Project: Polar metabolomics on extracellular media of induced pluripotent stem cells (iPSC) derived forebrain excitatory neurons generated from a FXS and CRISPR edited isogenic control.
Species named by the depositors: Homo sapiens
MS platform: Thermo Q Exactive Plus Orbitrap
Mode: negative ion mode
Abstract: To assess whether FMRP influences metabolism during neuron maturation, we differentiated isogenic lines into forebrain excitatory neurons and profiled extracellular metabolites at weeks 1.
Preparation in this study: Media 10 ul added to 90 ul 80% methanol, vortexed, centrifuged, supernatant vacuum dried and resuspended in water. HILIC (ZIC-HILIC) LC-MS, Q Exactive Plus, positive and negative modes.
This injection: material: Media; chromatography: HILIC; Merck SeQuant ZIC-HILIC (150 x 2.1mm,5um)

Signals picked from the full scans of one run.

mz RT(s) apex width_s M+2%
609.175 157 6.1e4 52 -
219.089 158 9.0e4 45 -
118.908 158 8.5e4 9 -
197.058 158 7.9e4 27 -
106.043 158 7.7e4 10 -
249.089 158 7.7e4 14 -
226.092 158 6.1e4 4 -
107.060 158 5.6e4 12 -
281.116 158 5.4e4 4 -
265.084 158 5.2e4 4 -
145.059 158 5.1e4 10 -
194.056 158 4.9e4 6 -
83.032 158 3.8e4 9 -
233.068 158 3.4e4 7 -
235.083 158 3.4e4 4 -
293.127 158 3.2e4 13 -
579.129 160 1.3e5 9 -
146.024 160 1.2e5 111 -
171.011 160 6.0e4 10 -
90.970 160 5.4e4 11 -
112.003 160 5.0e4 24 -
204.052 160 4.3e4 13 -
498.013 163 2.8e5 42 -
398.066 163 1.2e5 23 -
195.067 163 6.9e4 33 -
137.939 163 6.2e4 33 -
799.188 163 4.4e4 6 -
401.095 163 4.6e4 45 -
89.013 164 2.5e5 125 -
140.951 164 2.0e5 14 -
371.060 164 1.5e5 17 -
361.065 164 1.0e5 23 -
148.070 164 7.4e4 37 -
186.067 164 7.0e4 45 -
104.974 164 6.8e4 13 -
175.025 164 6.3e4 16 -
216.052 164 6.2e4 24 -
151.039 164 5.9e4 27 -
215.105 164 5.7e4 16 -
241.120 164 5.7e4 39 -
171.030 164 5.7e4 17 -
206.068 164 5.4e4 9 -
103.029 164 5.3e4 10 -
182.056 164 4.8e4 6 -
398.052 164 4.7e4 36 -
217.109 164 4.5e4 6 -
179.093 164 4.4e4 6 -
305.127 164 4.3e4 4 -
165.018 164 4.0e4 6 -
95.979 164 4.0e4 14 -
201.041 164 3.9e4 6 -
262.085 164 3.8e4 4 -
220.101 164 3.5e4 6 -
229.121 164 3.4e4 4 -
142.948 166 1.3e5 17 -
99.055 166 3.6e4 7 -
168.049 167 5.4e4 26 -
117.020 168 2.0e5 14 -
91.021 168 1.6e5 43 -
249.023 168 6.7e4 11 -
164.065 168 5.9e4 30 -
90.970 168 5.7e4 23 -
76.987 168 5.7e4 14 -
421.073 168 5.3e4 51 -
123.038 168 4.4e4 12 -
111.008 168 4.3e4 13 -
160.087 168 4.2e4 10 -
109.051 168 3.5e4 6 -
631.158 169 3.7e4 42 -
149.054 170 1.1e5 85 -
328.046 170 6.8e4 44 -
126.030 170 6.8e4 37 -
139.061 170 6.4e4 20 -
124.014 170 6.1e4 14 -
176.093 170 5.4e4 29 -
124.039 170 5.4e4 9 -
211.097 170 5.2e4 27 -
124.059 170 5.1e4 22 -
164.057 170 4.8e4 16 -
153.066 170 4.7e4 12 -
92.013 170 4.6e4 14 -
84.044 170 4.5e4 16 -
192.077 170 4.5e4 10 -
116.927 171 2.7e5 161 -
122.975 171 1.5e5 134 -
103.998 171 5.2e4 27 -
129.018 173 1.1e5 144 -
166.017 173 8.0e4 22 -
100.984 173 5.8e4 52 -
136.990 174 5.9e4 17 -
135.944 176 1.5e5 160 -
106.043 176 9.5e4 35 -
137.054 176 7.0e4 53 -
119.048 176 5.2e4 25 -
174.086 176 5.1e4 12 -
157.086 176 4.4e4 22 -
176.065 176 4.0e4 7 -
161.082 177 2.9e5 207 -
117.020 177 2.0e5 7 -
110.024 177 1.7e5 176 -
